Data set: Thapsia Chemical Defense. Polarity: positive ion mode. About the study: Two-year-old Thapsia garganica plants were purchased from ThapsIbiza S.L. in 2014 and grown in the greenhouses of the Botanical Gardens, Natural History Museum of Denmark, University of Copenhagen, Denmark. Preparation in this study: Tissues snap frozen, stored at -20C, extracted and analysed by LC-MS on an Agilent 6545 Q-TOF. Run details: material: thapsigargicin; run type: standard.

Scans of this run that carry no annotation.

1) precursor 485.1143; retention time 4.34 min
57.0331 <100>
93.0683 <78>
119.0821 <95>
119.1163 <7>
182.0020 <90>
182.0405 <7>
182.0732 <8>
186.2373 <7>
208.0284 <7>
210.0318 <11>
211.0245 <21>
269.0157 <33>
269.0423 <5>
284.0532 <13>
392.7785 <7>
399.4427 <4>

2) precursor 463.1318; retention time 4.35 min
73.0458 <4>
149.0440 <31>
167.0540 <7>
207.0327 <8>
223.0630 <100>
281.0511 <67>
297.0814 <73>
298.0822 <7>
355.0696 <43>
371.1004 <39>
429.0869 <13>
445.1162 <9>

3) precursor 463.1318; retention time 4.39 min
149.0449 <28>
207.0319 <7>
223.0637 <100>
281.0518 <73>
297.0830 <69>
355.0702 <32>
371.1014 <32>
429.0883 <7>

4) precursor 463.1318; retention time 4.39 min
73.0466 <12>
149.0447 <16>
207.0322 <25>
223.0636 <73>
266.9994 <13>
281.0515 <100>
297.0827 <5>
341.0173 <6>
355.0702 <22>

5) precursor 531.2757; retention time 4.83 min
119.0854 <100>
133.0648 <19>
135.0797 <7>
235.1473 <5>
263.1275 <11>
279.1205 <4>
307.1147 <9>
397.2003 <12>
411.1801 <15>
531.2735 <52>

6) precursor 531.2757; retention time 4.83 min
119.0852 <100>
133.0652 <11>
135.0797 <4>
263.1298 <5>

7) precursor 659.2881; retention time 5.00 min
46.0651 <30>
215.7613 <2>
217.7597 <3>
242.0146 <2>
336.7435 <11>
460.2787 <3>
547.4708 <10>
590.7513 <9>
591.4839 <5>
599.3949 <2>
625.3582 <5>
655.7714 <5>
655.8957 <1>
656.0635 <3>
656.8488 <9>
659.2880 <100>

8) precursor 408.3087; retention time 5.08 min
45.0326 <5>
81.0185 <100>
81.0815 <5>
94.0251 <25>
108.0416 <22>
123.0634 <12>
136.0738 <11>
165.1107 <10>
178.1208 <7>
186.2210 <66>
187.2246 <79>
206.1497 <10>
221.1739 <12>
250.1763 <22>

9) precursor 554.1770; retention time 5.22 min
73.0464 <5>
223.0633 <33>
266.9987 <13>
281.0506 <21>
297.0817 <4>
355.0698 <100>
356.0704 <4>
371.1007 <33>

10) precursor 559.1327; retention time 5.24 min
45.0141 <5>
67.0529 <2>
73.0464 <38>
74.0491 <4>
75.0427 <11>
130.0720 <5>
207.0330 <3>
208.0434 <3>
209.0294 <7>
210.0309 <13>
211.0324 <2>
223.0661 <5>
226.0647 <6>
266.0263 <3>
266.9971 <4>
268.0151 <3>
268.9954 <5>
269.9940 <4>
270.9908 <4>
283.2632 <2>
284.0467 <10>
285.0483 <7>
327.2166 <4>
360.0686 <3>
559.1322 <100>

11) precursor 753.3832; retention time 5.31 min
325.2384 <8>
365.2317 <7>
367.1525 <24>
385.1628 <4>
429.1534 <100>
430.1571 <4>
753.3829 <28>

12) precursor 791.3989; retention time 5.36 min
295.1652 <6>
339.1561 <11>
349.2371 <5>
399.1772 <100>
400.1812 <4>
687.3843 <10>
747.4072 <35>

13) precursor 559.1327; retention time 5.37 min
73.0460 <38>
229.1588 <39>
229.2005 <4>
240.2308 <86>
253.7278 <5>
267.8272 <4>
271.2427 <18>
286.2779 <36>
323.2106 <61>
360.0627 <43>
383.2179 <68>
387.2103 <38>
559.1307 <100>

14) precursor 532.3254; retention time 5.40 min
236.1998 <7>
319.1154 <92>
532.3242 <100>

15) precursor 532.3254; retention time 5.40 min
57.0699 <82>
96.0871 <76>
96.1063 <16>
210.1438 <100>
210.1978 <9>
220.9841 <74>
221.0509 <4>
223.0471 <50>
225.1077 <28>
225.2225 <18>
236.1935 <38>
267.2899 <22>
319.1105 <91>
319.1711 <8>
319.2127 <32>
319.7517 <6>
399.7818 <14>
508.5738 <12>
529.2739 <10>
530.2121 <20>

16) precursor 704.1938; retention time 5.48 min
59.0478 <6>
73.0465 <51>
149.0443 <8>
207.0320 <45>
223.0629 <61>
266.9995 <57>
281.0515 <92>
282.0517 <7>
313.2744 <5>
341.0179 <53>
342.0156 <4>
355.0704 <100>
356.0704 <5>
429.0866 <12>

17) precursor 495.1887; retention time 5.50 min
57.0672 <6>
60.0440 <100>
89.0609 <26>
306.2410 <13>
313.3212 <6>
323.8862 <7>
495.1866 <5>

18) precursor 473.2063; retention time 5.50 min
73.0466 <10>
121.0131 <5>
149.0445 <4>
179.0011 <38>
193.0164 <100>
207.0323 <19>
281.0495 <8>

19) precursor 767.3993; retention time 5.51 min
295.1664 <6>
325.2366 <7>
339.1571 <15>
355.1898 <5>
399.1782 <100>
663.3871 <11>
723.4069 <27>

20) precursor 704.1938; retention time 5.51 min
223.0628 <20>
281.0501 <10>
297.0821 <19>
355.0695 <28>
371.1013 <100>
372.1025 <6>
373.0810 <12>
429.0880 <23>
445.1211 <12>
447.0973 <20>
575.5016 <30>
669.1569 <8>
704.1918 <7>

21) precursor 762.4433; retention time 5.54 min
325.2376 <100>
326.2396 <4>
745.4158 <10>
762.4424 <27>

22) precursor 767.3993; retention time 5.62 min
295.1669 <4>
325.2383 <5>
339.1573 <14>
399.1782 <100>
663.3870 <7>
723.4081 <25>

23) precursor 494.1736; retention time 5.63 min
73.0466 <13>
147.0648 <15>
163.0609 <12>
223.0632 <27>
237.0804 <70>
238.0816 <4>
281.0508 <19>
311.0963 <8>
324.9862 <4>
341.0187 <100>
355.0702 <15>
371.0981 <7>
429.0887 <33>
445.1216 <9>

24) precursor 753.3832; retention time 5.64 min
385.1619 <14>
709.3926 <100>
710.3949 <9>
753.3823 <38>

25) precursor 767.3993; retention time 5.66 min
399.1778 <15>
723.4078 <100>
724.4114 <5>
767.3959 <24>

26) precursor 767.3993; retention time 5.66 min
325.2356 <6>
339.1566 <11>
399.1776 <100>
400.1797 <11>
443.1658 <5>
663.3848 <8>
723.4073 <30>

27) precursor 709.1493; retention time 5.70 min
106.0760 <1>
119.0827 <1>
134.9806 <1>
181.1192 <1>
472.4112 <1>
575.4991 <1>
597.4871 <10>
704.8055 <1>
705.0898 <1>
709.1482 <100>

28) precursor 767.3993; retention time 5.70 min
399.1768 <17>
723.4060 <100>
724.4127 <8>
767.3975 <37>

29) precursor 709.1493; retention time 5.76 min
57.0696 <1>
134.9818 <19>
140.0658 <1>
552.0133 <3>
575.5016 <6>
597.4858 <32>
597.7830 <1>
598.0502 <1>
709.1501 <100>

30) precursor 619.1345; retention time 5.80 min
102.0920 <2>
187.2242 <2>
360.0820 <1>
379.3568 <1>
433.0743 <2>
461.3292 <1>
507.3668 <1>
507.4037 <1>
602.5462 <1>
615.3971 <1>
619.1349 <100>

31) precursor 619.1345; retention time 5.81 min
58.9277 <1>
151.1134 <1>
201.1617 <3>
250.1746 <2>
278.1729 <2>
355.2461 <1>
391.2944 <1>
461.3327 <3>
507.4062 <4>
603.5543 <1>
615.5606 <2>
615.7824 <1>
615.9110 <1>
619.1335 <100>

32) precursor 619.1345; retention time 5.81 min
57.9451 <14>
94.0379 <50>
95.0853 <28>
97.0642 <89>
209.8721 <9>
295.1517 <100>
343.0110 <23>
413.7902 <20>
572.4789 <27>
573.3525 <56>
616.2369 <10>
619.1395 <76>

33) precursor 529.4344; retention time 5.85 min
165.0558 <17>
233.1605 <42>
247.1782 <100>
259.1680 <10>
266.1743 <21>
280.3446 <7>
504.6598 <6>
527.2928 <5>

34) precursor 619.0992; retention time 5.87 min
149.0600 <1>
225.0628 <1>
242.2841 <1>
250.1758 <1>
507.4048 <1>
552.4119 <1>
619.0981 <100>

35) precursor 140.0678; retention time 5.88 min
41.0202 <100>
41.0476 <4>
52.1177 <17>

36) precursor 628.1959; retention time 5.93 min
73.0466 <7>
223.0639 <28>
266.9996 <6>
281.0515 <15>
297.0826 <10>
341.0182 <12>
355.0707 <100>
356.0699 <6>
371.1017 <58>
429.0894 <19>
445.1201 <11>

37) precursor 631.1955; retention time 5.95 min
73.0463 <17>
223.0625 <26>
224.0649 <25>
225.0622 <27>
226.0666 <11>
266.9996 <9>
268.9968 <9>
281.0500 <12>
282.0526 <12>
283.0493 <14>
284.0506 <10>
299.0822 <12>
342.0210 <10>
343.0153 <17>
344.0173 <14>
355.0713 <37>
356.0719 <93>
357.0697 <100>
358.0697 <99>
371.1024 <23>
372.1032 <55>
373.1009 <68>
374.1020 <66>
430.0902 <14>
431.0862 <19>
432.0867 <33>
447.1204 <12>
448.1202 <22>

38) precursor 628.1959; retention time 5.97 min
73.0466 <100>
147.0651 <11>
149.0449 <5>
207.0325 <30>
223.0638 <21>
266.9996 <68>
268.0000 <5>
281.0518 <55>
341.0188 <22>
355.0709 <25>

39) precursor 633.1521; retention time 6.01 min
73.0463 <10>
74.0462 <7>
74.0930 <1>
210.0287 <6>
211.0247 <4>
211.0385 <2>
213.2143 <1>
262.2271 <2>
267.9935 <2>
268.9991 <5>
269.0335 <1>
269.9936 <3>
272.0019 <4>
282.8726 <1>
283.2713 <1>
284.0470 <2>
284.1351 <1>
356.0633 <1>
356.1384 <1>
360.0883 <1>
437.2325 <3>
485.3174 <1>
500.9630 <3>
617.1291 <1>
629.2404 <1>
629.9514 <1>
633.1486 <100>

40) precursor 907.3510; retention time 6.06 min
186.2193 <7>
298.3081 <6>
298.3433 <1>
299.3149 <3>
299.3323 <1>
338.8326 <1>
395.1483 <1>
398.2363 <1>
415.2419 <4>
596.1602 <1>
776.0856 <3>
901.7747 <1>
907.3492 <100>

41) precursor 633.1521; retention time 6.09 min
123.0281 <7>
148.0629 <8>
149.0598 <7>
149.0769 <3>
178.8703 <2>
208.0306 <10>
208.0588 <1>
208.0936 <1>
221.1483 <4>
266.1698 <17>
281.0512 <8>
333.2169 <2>
353.0739 <9>
356.0672 <2>
411.0187 <5>
461.2025 <9>
513.1454 <3>
519.4111 <7>
615.4235 <2>
629.2960 <2>
630.9509 <2>
633.1498 <100>

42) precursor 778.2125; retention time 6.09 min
223.0636 <73>
281.0504 <48>
297.0833 <16>
341.0178 <5>
355.0690 <56>
371.1014 <100>
372.1025 <6>
429.0888 <59>
430.0915 <5>
445.1198 <15>

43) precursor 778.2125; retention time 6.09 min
73.0464 <62>
147.0640 <8>
149.0439 <14>
207.0318 <16>
223.0639 <50>
266.9993 <47>
281.0507 <76>
297.0838 <5>
324.9922 <5>
341.0184 <56>
342.0187 <5>
355.0699 <100>
356.0706 <13>
429.0883 <19>
430.0917 <9>

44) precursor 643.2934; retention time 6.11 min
46.0268 <1>
73.0468 <7>
121.0963 <1>
207.0307 <11>
235.0482 <13>
237.2219 <2>
300.2484 <4>
300.3136 <1>
375.1651 <14>
376.1790 <4>
459.2364 <7>
638.8652 <1>
640.5161 <4>
640.6021 <1>
641.0584 <2>
643.2925 <100>

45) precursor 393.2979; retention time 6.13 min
45.0323 <100>
45.0575 <8>
45.0648 <4>

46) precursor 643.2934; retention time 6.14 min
121.0991 <17>
125.9931 <2>
235.0487 <15>
235.0824 <2>
235.1230 <1>
249.1827 <17>
249.2366 <1>
300.1176 <3>
340.9151 <3>
375.1675 <5>
376.2532 <3>
376.4544 <2>
388.4562 <4>
643.2958 <100>

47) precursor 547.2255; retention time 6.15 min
73.0467 <14>
115.0926 <4>
177.0763 <8>
179.0000 <5>
193.0153 <19>
207.0317 <10>
223.0635 <83>
233.1395 <12>
253.0199 <21>
266.9987 <11>
267.0341 <22>
281.0508 <22>
297.0808 <6>
307.1577 <100>
308.1564 <6>
309.0821 <13>
355.0703 <48>
356.0733 <4>
371.0995 <4>
381.1755 <7>

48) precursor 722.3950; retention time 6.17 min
60.0439 <100>
477.9843 <6>

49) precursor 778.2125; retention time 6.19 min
149.0453 <20>
167.0545 <6>
223.0638 <41>
281.0517 <27>
297.0820 <23>
355.0696 <100>
356.0689 <11>
371.1017 <92>
372.0963 <5>
415.0377 <11>
429.0903 <55>
430.0892 <12>
431.0657 <13>
432.0676 <5>
445.1192 <28>
503.1068 <5>

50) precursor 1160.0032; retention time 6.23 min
591.4971 <100>
592.4999 <7>
1160.0006 <12>

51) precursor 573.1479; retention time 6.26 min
73.0466 <6>
74.0454 <17>
83.0845 <17>
83.1149 <1>
237.1485 <18>
237.1801 <2>
237.2183 <1>
238.0806 <15>
239.0777 <10>
240.0736 <19>
240.1095 <1>
270.0011 <13>
270.0330 <1>
270.2440 <17>
277.1138 <5>
277.1425 <1>
283.0475 <13>
284.0539 <20>
285.0449 <7>
362.9270 <2>
516.9681 <2>
527.3542 <13>
571.0247 <4>
573.1464 <100>
